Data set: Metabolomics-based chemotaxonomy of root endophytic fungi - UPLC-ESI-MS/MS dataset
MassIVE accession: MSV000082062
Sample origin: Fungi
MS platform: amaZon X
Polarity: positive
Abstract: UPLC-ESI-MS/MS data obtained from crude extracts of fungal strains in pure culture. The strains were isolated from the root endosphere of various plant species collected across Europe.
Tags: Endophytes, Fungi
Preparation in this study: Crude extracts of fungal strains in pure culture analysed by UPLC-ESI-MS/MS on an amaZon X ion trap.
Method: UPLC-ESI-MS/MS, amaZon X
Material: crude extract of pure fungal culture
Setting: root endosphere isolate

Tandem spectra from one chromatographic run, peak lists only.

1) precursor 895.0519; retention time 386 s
380.3360 ... 15 | 398.3307 ... 67 | 399.3045 ... 24 | 426.3415 ... 11 | 560.4625 ... 3 | 561.3177 ... 3 | 562.3250 ... 4 | 660.4731 ... 4 | 688.3759 ... 9 | 689.4230 ... 8 | 706.3917 ... 98 | 706.5786 ... 10 | 707.4127 ... 67 | 708.3970 ... 16 | 734.4354 ... 19 | 735.4348 ... 13 | 736.4003 ... 4 | 748.4501 ... 98 | 749.4323 ... 55 | 750.4354 ... 18 | 764.4415 ... 11 | 765.4557 ... 6 | 834.4732 ... 100 | 835.4631 ... 42 | 836.4364 ... 10 | 878.5234 ... 5 | 885.5599 ... 3

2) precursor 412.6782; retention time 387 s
173.1119 ... 5 | 267.0836 ... 7 | 393.1291 ... 4 | 394.3102 ... 5 | 395.2852 ... 11 | 396.2649 ... 15 | 397.2539 ... 12 | 410.2760 ... 100

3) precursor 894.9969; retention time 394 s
318.0613 ... 9 | 334.0125 ... 12 | 380.3206 ... 11 | 381.3427 ... 3 | 397.2592 ... 3 | 398.2928 ... 27 | 399.3374 ... 6 | 440.1271 ... 3 | 578.0931 ... 8 | 588.3860 ... 7 | 594.1193 ... 3 | 596.1328 ... 10 | 597.1172 ... 3 | 612.0104 ... 3 | 613.3411 ... 3 | 614.1439 ... 23 | 615.1277 ... 9 | 688.3043 ... 7 | 706.4041 ... 35 | 707.3809 ... 12 | 734.4550 ... 80 | 735.4459 ... 37 | 736.4031 ... 10 | 748.4502 ... 100 | 749.3976 ... 43 | 750.3677 ... 12 | 834.4846 ... 57 | 835.4785 ... 23 | 836.4699 ... 4 | 852.6157 ... 4 | 856.9757 ... 4 | 892.5305 ... 8

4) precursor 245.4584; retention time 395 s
117.1157 ... 7 | 119.1048 ... 4 | 131.1023 ... 10 | 133.0890 ... 5 | 143.0982 ... 6 | 145.0862 ... 8 | 157.1138 ... 10 | 159.0985 ... 10 | 161.1199 ... 4 | 163.1079 ... 4 | 171.0887 ... 11 | 173.1529 ... 7 | 175.0332 ... 3 | 183.1303 ... 10 | 185.1300 ... 40 | 189.0873 ... 7 | 199.1068 ... 100 | 200.1241 ... 6 | 201.1189 ... 5 | 203.0642 ... 6 | 209.0712 ... 10 | 217.1207 ... 15 | 227.0833 ... 50 | 228.0658 ... 3

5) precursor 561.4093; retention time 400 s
155.1089 ... 8 | 157.0865 ... 11 | 157.9907 ... 6 | 163.0798 ... 17 | 167.1018 ... 7 | 173.0391 ... 11 | 183.0912 ... 7 | 185.1157 ... 18 | 188.9589 ... 5 | 189.2344 ... 5 | 199.1079 ... 97 | 200.0860 ... 5 | 201.1272 ... 9 | 209.1778 ... 14 | 210.9594 ... 5 | 217.1171 ... 20 | 222.0533 ... 5 | 227.0721 ... 29 | 228.0641 ... 6 | 245.1405 ... 99 | 246.0903 ... 18 | 263.1321 ... 60 | 264.0702 ... 15 | 279.7720 ... 5 | 280.3354 ... 11 | 281.0702 ... 100 | 282.0844 ... 8 | 282.7094 ... 8 | 391.1783 ... 11 | 398.2826 ... 8 | 420.2363 ... 15 | 524.1308 ... 10 | 530.2436 ... 6 | 542.7734 ... 5 | 542.9941 ... 8 | 543.3496 ... 7

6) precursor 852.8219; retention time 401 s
398.3599 ... 21 | 399.3019 ... 4 | 706.4128 ... 100 | 707.3875 ... 32 | 707.5352 ... 4 | 708.4005 ... 9

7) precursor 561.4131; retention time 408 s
163.0816 ... 15 | 185.1321 ... 17 | 199.1290 ... 57 | 227.1579 ... 22 | 245.1135 ... 92 | 263.1062 ... 62 | 279.1357 ... 18 | 280.1583 ... 21 | 281.0450 ... 100 | 313.0747 ... 16 | 360.1974 ... 16 | 380.2416 ... 25 | 383.1321 ... 22 | 384.1334 ... 19 | 398.3681 ... 92 | 399.3193 ... 35 | 420.0600 ... 16 | 426.0340 ... 19 | 496.9696 ... 17 | 510.2070 ... 17 | 513.2224 ... 19 | 523.1027 ... 15 | 524.1942 ... 37 | 525.2338 ... 36 | 526.1344 ... 20 | 527.1829 ... 23 | 529.1160 ... 22 | 530.0833 ... 18 | 536.5674 ... 16 | 541.2927 ... 31 | 542.1503 ... 97 | 543.1848 ... 96 | 543.5637 ... 19 | 544.1563 ... 78 | 545.1699 ... 44 | 551.2406 ... 17

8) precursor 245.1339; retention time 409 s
117.0745 ... 7 | 119.1120 ... 3 | 131.1008 ... 5 | 133.0471 ... 4 | 143.0516 ... 5 | 145.0395 ... 7 | 149.0321 ... 3 | 155.1690 ... 3 | 157.1040 ... 11 | 159.0547 ... 6 | 161.0292 ... 4 | 162.9881 ... 5 | 171.0654 ... 8 | 173.0733 ... 9 | 176.9877 ... 4 | 181.0487 ... 4 | 183.0807 ... 18 | 185.1306 ... 21 | 187.0835 ... 7 | 189.0530 ... 4 | 197.1006 ... 27 | 198.1452 ... 5 | 199.0894 ... 51 | 201.0921 ... 13 | 207.1062 ... 7 | 209.1278 ... 7 | 215.0594 ... 20 | 216.1077 ... 7 | 217.1200 ... 8 | 225.0966 ... 26 | 226.1416 ... 100 | 227.0912 ... 29

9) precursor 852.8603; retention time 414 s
398.3197 ... 21 | 399.3444 ... 7 | 706.4191 ... 100 | 707.4053 ... 40 | 708.4080 ... 12

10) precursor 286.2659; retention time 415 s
105.0985 ... 17 | 106.1087 ... 5 | 109.0742 ... 30 | 110.0944 ... 31 | 122.0134 ... 4 | 133.0933 ... 22 | 138.0392 ... 39 | 150.0628 ... 10 | 153.0468 ... 20 | 154.0709 ... 53 | 162.0392 ... 3 | 166.0544 ... 52 | 167.0057 ... 6 | 173.0338 ... 3 | 178.0551 ... 100 | 179.0554 ... 11 | 189.9784 ... 4 | 192.0484 ... 18 | 202.0332 ... 4 | 203.9323 ... 3 | 206.0521 ... 11 | 208.0878 ... 12 | 214.0791 ... 10 | 216.0492 ... 19 | 218.0397 ... 5 | 220.1472 ... 3 | 230.0432 ... 20 | 231.0573 ... 13 | 232.1257 ... 4 | 242.0845 ... 23 | 243.1361 ... 7 | 244.0746 ... 7 | 256.0512 ... 5 | 258.1105 ... 8 | 266.0965 ... 4 | 268.0468 ... 4

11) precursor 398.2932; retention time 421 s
126.1274 ... 50 | 128.0312 ... 11 | 128.9911 ... 16 | 131.0689 ... 34 | 133.1735 ... 21 | 141.0720 ... 27 | 142.0914 ... 25 | 143.0782 ... 21 | 145.0463 ... 35 | 147.1190 ... 38 | 155.0365 ... 17 | 157.0637 ... 62 | 159.0822 ... 56 | 169.0533 ... 17 | 171.0757 ... 47 | 173.1473 ... 13 | 183.0540 ... 18 | 197.0562 ... 26 | 199.1021 ... 10 | 211.0865 ... 25 | 224.0902 ... 14 | 225.2522 ... 10 | 251.1155 ... 10 | 253.1202 ... 79 | 327.2263 ... 100 | 328.2946 ... 28 | 340.2809 ... 11 | 355.2032 ... 11 | 366.2762 ... 12 | 368.1898 ... 14 | 371.0746 ... 9 | 380.1851 ... 30 | 380.4244 ... 10 | 382.2394 ... 50 | 383.2623 ... 94 | 396.2744 ... 84

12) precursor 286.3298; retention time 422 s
105.1059 ... 49 | 106.1032 ... 13 | 109.1092 ... 41 | 110.1161 ... 67 | 114.0778 ... 15 | 122.0526 ... 17 | 123.0466 ... 7 | 133.0824 ... 55 | 138.0293 ... 69 | 150.0577 ... 19 | 153.0397 ... 42 | 154.0397 ... 96 | 164.0529 ... 6 | 166.0532 ... 100 | 167.0284 ... 9 | 178.0597 ... 94 | 179.0327 ... 19 | 180.0195 ... 7 | 192.0938 ... 28 | 194.1271 ... 6 | 199.0192 ... 10 | 204.0763 ... 5 | 206.0645 ... 24 | 208.0810 ... 34 | 214.1208 ... 10 | 220.0631 ... 7 | 230.0572 ... 10 | 231.0333 ... 12 | 232.0669 ... 7 | 240.1944 ... 8 | 242.0967 ... 62 | 243.1373 ... 10 | 244.0762 ... 21 | 257.1903 ... 5 | 258.1420 ... 15 | 268.0895 ... 11
